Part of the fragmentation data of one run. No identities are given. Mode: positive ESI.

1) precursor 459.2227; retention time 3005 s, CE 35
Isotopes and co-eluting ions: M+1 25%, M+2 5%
133.072 (43), 135.033 (139), 151.133 (10), 175.147 (242), 187.017 (14), 193.193 (341), 211.167 (999), 230.930 (32), 249.023 (13), 423.166 (193), 440.441 (35), 441.102 (180)

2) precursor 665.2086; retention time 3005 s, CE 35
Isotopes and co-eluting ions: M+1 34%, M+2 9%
271.068 (999), 272.097 (773), 313.197 (22), 314.077 (16), 368.105 (12), 433.096 (533), 434.178 (709), 486.163 (13), 503.164 (64), 504.206 (137), 630.266 (17)

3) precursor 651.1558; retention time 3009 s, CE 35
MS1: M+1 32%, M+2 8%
271.077 (999), 272.113 (469), 403.172 (22), 404.227 (14), 433.047 (39), 434.134 (30), 475.069 (28), 476.064 (22), 519.104 (477), 520.127 (443), 565.022 (51), 566.053 (43)

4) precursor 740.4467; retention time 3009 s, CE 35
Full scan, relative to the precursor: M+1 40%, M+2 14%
235.040 (229), 271.023 (146), 272.087 (142), 273.137 (72), 274.104 (37), 277.070 (28), 278.902 (215), 322.969 (141), 366.927 (148), 409.177 (25), 411.010 (141), 454.992 (80), 498.987 (79), 520.169 (53), 521.115 (66), 522.103 (74), 542.871 (41), 587.179 (79), 654.157 (34), 662.909 (36), 704.534 (229), 705.238 (999)

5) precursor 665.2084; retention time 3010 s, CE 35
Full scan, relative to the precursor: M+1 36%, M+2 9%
271.095 (999), 313.239 (15), 433.065 (623), 503.103 (73)

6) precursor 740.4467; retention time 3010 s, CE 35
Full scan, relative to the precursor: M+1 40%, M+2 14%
234.966 (251), 236.023 (86), 271.081 (72), 273.100 (66), 278.957 (275), 279.994 (82), 322.961 (141), 324.082 (80), 367.083 (148), 368.043 (90), 410.984 (192), 454.973 (66), 456.222 (54), 498.880 (81), 499.941 (42), 521.110 (49), 543.040 (46), 586.984 (99), 588.074 (48), 704.364 (92), 705.198 (957), 706.204 (999)

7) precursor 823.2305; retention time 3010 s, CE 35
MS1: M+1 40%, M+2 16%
271.058 (605), 313.190 (12), 433.068 (68), 475.177 (20), 501.169 (14), 519.108 (999), 557.190 (16), 575.270 (62), 737.170 (13), 805.204 (19)

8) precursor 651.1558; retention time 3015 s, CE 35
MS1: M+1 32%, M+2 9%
271.073 (999), 272.044 (559), 313.132 (11), 403.170 (12), 404.274 (18), 433.086 (41), 434.078 (39), 475.140 (30), 476.238 (28), 519.086 (481), 520.086 (507), 565.012 (39), 566.140 (53)

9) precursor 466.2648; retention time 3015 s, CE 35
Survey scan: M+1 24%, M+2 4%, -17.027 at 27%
144.976 (22), 201.162 (20), 241.283 (17), 251.035 (20), 257.088 (37), 258.237 (67), 258.961 (276), 269.184 (36), 276.939 (21), 287.121 (23), 294.948 (999), 303.974 (17), 312.764 (96), 317.118 (772), 330.142 (53), 334.064 (29), 398.132 (96), 422.237 (22), 430.699 (21), 447.657 (20), 448.302 (146), 449.067 (104)

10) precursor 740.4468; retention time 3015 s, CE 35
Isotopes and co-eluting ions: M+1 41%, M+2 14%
235.043 (199), 271.098 (415), 272.093 (435), 273.154 (269), 274.175 (101), 279.014 (195), 323.156 (100), 366.896 (126), 411.117 (131), 455.132 (71), 499.002 (67), 520.188 (81), 521.103 (92), 522.178 (159), 542.961 (35), 587.053 (105), 606.147 (56), 607.327 (179), 608.150 (215), 654.201 (52), 704.344 (125), 705.163 (999)

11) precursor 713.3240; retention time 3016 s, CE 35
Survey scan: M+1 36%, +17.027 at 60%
255.322 (86), 270.944 (100), 359.214 (148), 437.308 (180), 513.291 (118), 532.462 (131), 537.184 (431), 551.182 (650), 580.800 (97), 584.334 (170), 613.189 (596), 623.351 (171), 641.438 (105), 647.080 (267), 649.249 (120), 651.203 (159), 653.155 (437), 667.287 (109), 669.406 (145), 672.512 (188), 677.463 (290), 695.161 (999)

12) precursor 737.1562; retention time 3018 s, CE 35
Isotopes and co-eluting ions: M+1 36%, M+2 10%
271.067 (999), 403.197 (11), 433.072 (24), 475.129 (12), 489.111 (15), 501.200 (13), 519.133 (270), 561.154 (16), 587.046 (12), 605.072 (525), 651.067 (70), 719.213 (11)

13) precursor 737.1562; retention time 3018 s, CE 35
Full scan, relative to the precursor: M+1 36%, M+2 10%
271.082 (999), 272.092 (143), 313.143 (13), 403.124 (19), 433.139 (25), 475.180 (17), 489.132 (23), 519.144 (283), 520.228 (67), 561.160 (12), 605.117 (452), 606.097 (122), 651.076 (75), 652.181 (23), 693.091 (13), 719.050 (19)

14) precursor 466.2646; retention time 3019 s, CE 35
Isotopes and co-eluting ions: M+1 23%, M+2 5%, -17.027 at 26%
137.072 (17), 150.050 (14), 181.111 (14), 240.864 (47), 269.205 (36), 276.789 (45), 285.273 (15), 294.072 (79), 294.894 (999), 299.105 (22), 312.155 (54), 312.776 (204), 317.121 (905), 329.903 (61), 343.292 (43), 379.404 (14), 390.461 (15), 398.269 (183), 422.343 (17), 429.522 (30), 448.193 (168), 449.244 (38)

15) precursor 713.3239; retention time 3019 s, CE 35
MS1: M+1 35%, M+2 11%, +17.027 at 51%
271.298 (63), 380.996 (59), 397.226 (68), 401.269 (84), 429.242 (177), 446.344 (53), 456.996 (96), 485.488 (108), 505.211 (145), 533.145 (485), 537.470 (248), 551.276 (999), 581.377 (100), 582.788 (157), 611.632 (147), 642.937 (83), 669.199 (341), 676.974 (114), 681.112 (152), 685.309 (334), 695.188 (756), 696.819 (96)

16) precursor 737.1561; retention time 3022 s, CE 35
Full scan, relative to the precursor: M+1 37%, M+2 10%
271.111 (999), 313.227 (16), 403.164 (21), 433.168 (21), 449.116 (10), 475.064 (13), 489.277 (14), 501.132 (11), 519.185 (220), 561.141 (25), 587.128 (13), 605.140 (725), 651.074 (69), 719.143 (12)

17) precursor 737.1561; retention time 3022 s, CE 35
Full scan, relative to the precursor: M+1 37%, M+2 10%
271.101 (999), 272.178 (81), 313.172 (14), 403.153 (21), 433.135 (24), 475.143 (16), 489.209 (17), 501.201 (12), 519.116 (262), 520.174 (38), 561.145 (22), 587.078 (12), 605.091 (718), 606.117 (87), 651.135 (65), 693.094 (15), 719.084 (16)

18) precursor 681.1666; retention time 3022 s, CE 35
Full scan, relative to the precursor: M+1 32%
258.083 (24), 286.084 (89), 301.085 (999), 343.226 (11), 433.158 (18), 463.098 (56), 505.120 (27), 531.165 (14), 549.062 (495), 595.156 (50), 637.091 (11), 662.980 (12)

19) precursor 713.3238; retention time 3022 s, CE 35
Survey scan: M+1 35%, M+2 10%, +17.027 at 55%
257.842 (162), 301.154 (119), 340.207 (237), 436.893 (155), 465.240 (124), 482.196 (135), 485.187 (173), 513.050 (147), 519.007 (462), 533.432 (306), 549.031 (150), 551.325 (454), 581.225 (263), 613.241 (134), 641.254 (152), 649.919 (173), 651.312 (199), 655.532 (171), 669.320 (137), 670.395 (168), 681.369 (196), 695.403 (999)

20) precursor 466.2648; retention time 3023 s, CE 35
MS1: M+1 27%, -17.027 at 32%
137.055 (57), 201.178 (24), 258.218 (149), 258.946 (206), 277.056 (67), 281.188 (29), 285.240 (38), 290.181 (30), 294.257 (96), 295.055 (999), 299.259 (29), 303.777 (48), 312.781 (125), 317.148 (727), 325.267 (33), 330.054 (50), 378.427 (37), 398.295 (46), 413.294 (27), 422.299 (49), 448.279 (192), 457.364 (44)

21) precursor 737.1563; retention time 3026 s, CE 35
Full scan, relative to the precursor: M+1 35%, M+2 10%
271.077 (999), 272.084 (216), 313.141 (11), 403.162 (24), 404.130 (12), 433.230 (13), 475.176 (11), 489.225 (17), 519.121 (213), 520.161 (72), 561.092 (22), 562.154 (11), 605.109 (778), 606.210 (281), 651.037 (65), 652.206 (25), 693.147 (12), 719.055 (15)

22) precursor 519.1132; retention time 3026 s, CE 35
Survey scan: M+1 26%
271.073 (999), 272.111 (407), 433.017 (191), 434.088 (132), 475.072 (33), 476.088 (26), 501.049 (18), 502.092 (17)

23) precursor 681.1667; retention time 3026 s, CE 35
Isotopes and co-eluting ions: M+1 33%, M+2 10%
258.073 (28), 286.179 (94), 301.117 (999), 343.233 (10), 433.127 (22), 463.202 (42), 505.179 (33), 531.179 (14), 549.105 (478), 595.063 (57), 648.338 (11), 663.010 (11)

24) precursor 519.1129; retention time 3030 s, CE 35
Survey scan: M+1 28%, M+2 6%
271.037 (999), 433.029 (231), 475.159 (38), 501.110 (25)

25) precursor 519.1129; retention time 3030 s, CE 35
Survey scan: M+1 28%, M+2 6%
271.048 (999), 272.165 (982), 433.047 (153), 434.184 (326), 475.158 (25), 476.083 (59), 502.153 (36)

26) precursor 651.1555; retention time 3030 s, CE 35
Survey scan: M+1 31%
271.107 (999), 403.067 (21), 433.102 (40), 475.164 (41), 501.179 (15), 519.098 (605), 565.034 (56)

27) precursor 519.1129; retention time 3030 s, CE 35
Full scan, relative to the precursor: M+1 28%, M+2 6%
271.097 (998), 272.073 (878), 273.104 (999), 433.066 (84), 434.279 (217), 435.159 (397), 476.130 (26), 477.095 (75), 502.506 (15), 503.180 (68)

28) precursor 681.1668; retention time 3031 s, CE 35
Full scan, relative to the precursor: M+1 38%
258.060 (24), 286.138 (88), 301.124 (999), 433.209 (17), 463.112 (42), 505.161 (30), 531.078 (13), 549.132 (463), 595.130 (56), 648.211 (11), 663.157 (14)

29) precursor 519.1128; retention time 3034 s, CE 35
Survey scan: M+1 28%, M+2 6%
271.072 (999), 433.024 (226), 475.190 (38), 501.158 (23)

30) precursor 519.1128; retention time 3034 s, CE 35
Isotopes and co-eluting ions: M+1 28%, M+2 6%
271.084 (630), 272.096 (999), 433.055 (59), 434.109 (321), 476.258 (44), 502.164 (37)

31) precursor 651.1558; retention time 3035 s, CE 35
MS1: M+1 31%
271.050 (999), 403.145 (20), 433.063 (54), 475.235 (35), 501.230 (14), 519.128 (598), 565.057 (48)

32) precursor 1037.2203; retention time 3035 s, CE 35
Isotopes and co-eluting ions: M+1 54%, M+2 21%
420.219 (314), 461.075 (469), 567.581 (465), 585.191 (440), 788.215 (428), 950.195 (999), 1019.615 (651)

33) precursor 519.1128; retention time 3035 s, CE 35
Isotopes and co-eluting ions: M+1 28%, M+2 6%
271.026 (999), 272.089 (820), 273.089 (969), 433.055 (63), 434.234 (133), 435.217 (459), 477.068 (116), 502.992 (65)

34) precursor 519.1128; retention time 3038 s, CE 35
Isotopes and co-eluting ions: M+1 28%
271.082 (963), 272.060 (806), 273.055 (999), 433.032 (63), 434.248 (130), 435.109 (431), 476.274 (14), 477.191 (84), 503.169 (67)

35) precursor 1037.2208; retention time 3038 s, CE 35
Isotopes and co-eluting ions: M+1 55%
581.506 (532), 855.835 (255), 861.092 (145), 934.111 (272), 960.854 (999), 977.948 (363)

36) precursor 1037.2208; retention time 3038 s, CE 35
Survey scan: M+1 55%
423.450 (615), 429.146 (235), 456.351 (246), 489.411 (999), 536.956 (221), 562.480 (194), 573.311 (389), 624.557 (353), 650.476 (246), 726.376 (328), 766.125 (774), 780.195 (210), 805.272 (561), 828.255 (312), 862.480 (327), 875.214 (334), 876.443 (382), 950.484 (261), 977.776 (597), 1019.284 (990), 1020.468 (264)

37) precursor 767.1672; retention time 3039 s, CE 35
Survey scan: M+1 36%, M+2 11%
229.076 (19), 257.076 (12), 258.167 (44), 286.171 (34), 301.101 (999), 343.193 (16), 463.120 (57), 505.189 (42), 519.199 (46), 531.215 (24), 549.097 (586), 681.125 (204), 723.005 (36), 749.167 (46)

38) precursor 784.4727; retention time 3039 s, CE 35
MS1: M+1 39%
235.059 (177), 264.987 (20), 278.907 (238), 309.325 (19), 321.251 (23), 323.095 (202), 367.038 (174), 411.051 (121), 454.973 (136), 498.939 (76), 540.936 (29), 543.102 (68), 574.783 (27), 585.155 (35), 587.155 (35), 630.956 (78), 662.945 (44), 706.946 (65), 748.452 (165), 749.214 (999), 765.661 (21), 766.387 (16)

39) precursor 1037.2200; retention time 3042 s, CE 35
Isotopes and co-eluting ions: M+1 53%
537.115 (383), 713.003 (353), 781.331 (331), 811.631 (999), 875.834 (414), 905.117 (682), 930.290 (292)

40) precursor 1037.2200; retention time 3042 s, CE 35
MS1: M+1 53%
456.010 (348), 508.208 (355), 578.621 (787), 599.282 (632), 634.436 (289), 635.151 (295), 669.278 (708), 713.300 (999), 812.630 (587), 857.055 (255), 858.378 (487), 862.100 (871), 872.286 (668), 876.713 (386), 892.472 (547), 905.375 (247), 951.194 (433), 989.622 (788), 994.013 (310), 994.847 (310), 1019.845 (350), 1020.602 (694)

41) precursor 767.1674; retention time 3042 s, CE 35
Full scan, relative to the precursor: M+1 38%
229.045 (17), 256.993 (15), 258.144 (55), 286.059 (33), 301.106 (999), 343.154 (18), 463.104 (51), 505.058 (39), 513.190 (10), 519.167 (49), 531.042 (23), 549.183 (563), 681.047 (202), 723.180 (30), 749.233 (47)

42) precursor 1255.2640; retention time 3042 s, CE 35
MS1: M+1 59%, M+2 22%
897.568 (196), 932.975 (64), 1093.344 (124), 1236.499 (999)

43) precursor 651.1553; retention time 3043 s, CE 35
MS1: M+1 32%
271.087 (999), 272.071 (484), 403.135 (18), 404.213 (11), 433.092 (36), 434.060 (25), 475.154 (26), 476.202 (25), 502.125 (12), 519.131 (493), 520.133 (459), 565.125 (45), 566.111 (52), 633.336 (13)

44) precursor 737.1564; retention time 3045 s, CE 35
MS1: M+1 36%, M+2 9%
271.077 (639), 403.186 (23), 519.092 (139), 561.109 (49), 587.138 (18), 605.063 (999), 651.107 (47), 719.102 (12)

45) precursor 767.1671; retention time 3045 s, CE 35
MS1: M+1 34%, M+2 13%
229.130 (15), 257.074 (14), 258.101 (45), 286.137 (36), 301.126 (999), 343.143 (15), 463.192 (49), 505.126 (43), 519.228 (56), 531.221 (26), 549.130 (590), 635.220 (18), 681.139 (202), 723.201 (36), 748.518 (11), 749.207 (47)

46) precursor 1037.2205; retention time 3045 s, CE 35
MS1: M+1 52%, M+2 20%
385.028 (175), 411.312 (151), 418.197 (307), 455.178 (338), 456.404 (227), 490.288 (154), 556.462 (205), 592.237 (459), 594.461 (170), 698.430 (206), 713.426 (504), 839.365 (237), 862.330 (398), 872.525 (202), 875.376 (395), 876.076 (218), 884.427 (175), 906.594 (253), 916.865 (411), 937.110 (999), 993.596 (259), 1020.425 (385)

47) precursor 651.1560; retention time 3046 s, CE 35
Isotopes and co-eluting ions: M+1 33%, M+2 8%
271.076 (999), 272.085 (621), 403.050 (22), 404.167 (18), 433.079 (48), 434.119 (47), 475.122 (22), 476.162 (33), 501.168 (12), 502.156 (16), 519.119 (415), 520.126 (636), 565.007 (41), 566.169 (72), 608.100 (10), 634.146 (15)

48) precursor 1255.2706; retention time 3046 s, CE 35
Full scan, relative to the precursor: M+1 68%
737.210 (651), 869.229 (652), 960.527 (589), 1136.493 (776), 1222.767 (828), 1232.666 (999), 1237.488 (305)

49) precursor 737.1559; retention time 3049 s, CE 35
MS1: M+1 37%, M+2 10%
271.095 (696), 403.189 (22), 519.126 (165), 561.088 (47), 605.110 (999), 651.091 (41)

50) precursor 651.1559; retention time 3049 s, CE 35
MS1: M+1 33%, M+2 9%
271.067 (999), 272.068 (916), 314.218 (11), 404.156 (21), 433.053 (22), 434.174 (76), 475.127 (17), 476.189 (44), 502.136 (18), 519.116 (317), 520.176 (879), 565.207 (28), 566.089 (115), 608.079 (11), 633.957 (19)

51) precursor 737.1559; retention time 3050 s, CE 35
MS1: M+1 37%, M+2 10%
271.030 (687), 272.099 (71), 403.158 (27), 519.110 (188), 520.220 (28), 561.120 (54), 587.106 (14), 605.083 (999), 606.085 (173), 651.089 (55), 652.205 (11), 719.048 (14)

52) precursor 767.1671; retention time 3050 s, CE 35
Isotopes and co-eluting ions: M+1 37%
229.106 (24), 258.004 (67), 259.099 (37), 286.123 (30), 287.148 (43), 301.148 (999), 302.097 (688), 463.048 (22), 464.071 (39), 506.268 (34), 519.064 (44), 520.181 (60), 549.139 (319), 550.111 (639), 605.273 (39), 635.319 (32), 636.277 (82), 638.312 (27), 680.993 (49), 682.113 (253), 724.124 (41), 750.134 (62)

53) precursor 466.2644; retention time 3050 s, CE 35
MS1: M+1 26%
137.080 (208), 150.020 (24), 162.978 (36), 175.142 (25), 201.155 (49), 240.979 (61), 255.226 (27), 258.849 (205), 277.135 (24), 287.024 (34), 295.001 (999), 312.818 (30), 317.192 (226), 369.280 (39), 405.199 (35), 422.340 (40), 429.977 (29), 431.156 (136), 438.353 (27), 448.188 (500), 448.947 (525), 452.309 (30)

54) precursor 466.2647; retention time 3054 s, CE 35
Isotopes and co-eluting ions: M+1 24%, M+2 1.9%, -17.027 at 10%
137.024 (171), 180.989 (24), 218.261 (43), 241.063 (27), 258.727 (195), 277.054 (44), 286.836 (79), 290.052 (13), 294.967 (999), 316.707 (419), 317.369 (14), 343.387 (14), 374.164 (14), 407.361 (25), 413.281 (15), 420.135 (25), 430.764 (28), 439.372 (15), 445.673 (19), 447.264 (67), 447.933 (45), 452.453 (28)

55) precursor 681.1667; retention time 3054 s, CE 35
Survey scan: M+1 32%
258.100 (26), 286.103 (97), 301.115 (999), 343.248 (14), 433.198 (22), 463.112 (49), 505.122 (33), 531.223 (13), 549.087 (487), 595.171 (63), 637.106 (12), 662.179 (13), 663.183 (16)

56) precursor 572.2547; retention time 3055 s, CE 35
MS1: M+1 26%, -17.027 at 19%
212.961 (85), 231.052 (774), 242.826 (38), 248.067 (62), 248.909 (451), 260.912 (115), 273.043 (73), 285.060 (57), 303.008 (273), 320.900 (130), 343.075 (284), 359.760 (54), 361.043 (468), 371.024 (109), 389.139 (770), 396.169 (54), 406.161 (169), 406.905 (999), 424.257 (262), 424.861 (810), 536.785 (45), 554.265 (54)

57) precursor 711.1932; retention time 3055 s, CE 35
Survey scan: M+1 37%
261.074 (49), 271.151 (999), 279.205 (10), 313.186 (15), 321.181 (24), 365.249 (18), 409.239 (16), 415.137 (10), 433.162 (494), 453.013 (11), 548.623 (18), 549.283 (68), 579.014 (10), 692.175 (27), 693.262 (36)

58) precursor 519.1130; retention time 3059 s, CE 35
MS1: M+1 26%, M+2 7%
271.077 (999), 433.099 (151), 475.000 (24), 501.198 (13)

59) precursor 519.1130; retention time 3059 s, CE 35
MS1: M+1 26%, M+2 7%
271.071 (773), 272.081 (999), 433.054 (55), 434.096 (200), 476.131 (30), 501.654 (12), 502.262 (24)

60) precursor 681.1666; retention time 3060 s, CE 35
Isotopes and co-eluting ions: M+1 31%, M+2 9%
258.126 (27), 286.037 (89), 301.084 (999), 433.182 (18), 463.155 (50), 505.142 (31), 531.147 (15), 549.199 (485), 594.994 (61), 663.220 (12)

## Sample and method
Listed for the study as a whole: Petroselinum crispum, blank sample
Acquired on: LTQ-FT (Thermo Fisher Scientific)
Run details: cultivar: Paramount; tissue: shoot; organism: Petroselinum crispum
Study: LC-MS analysis of parsley
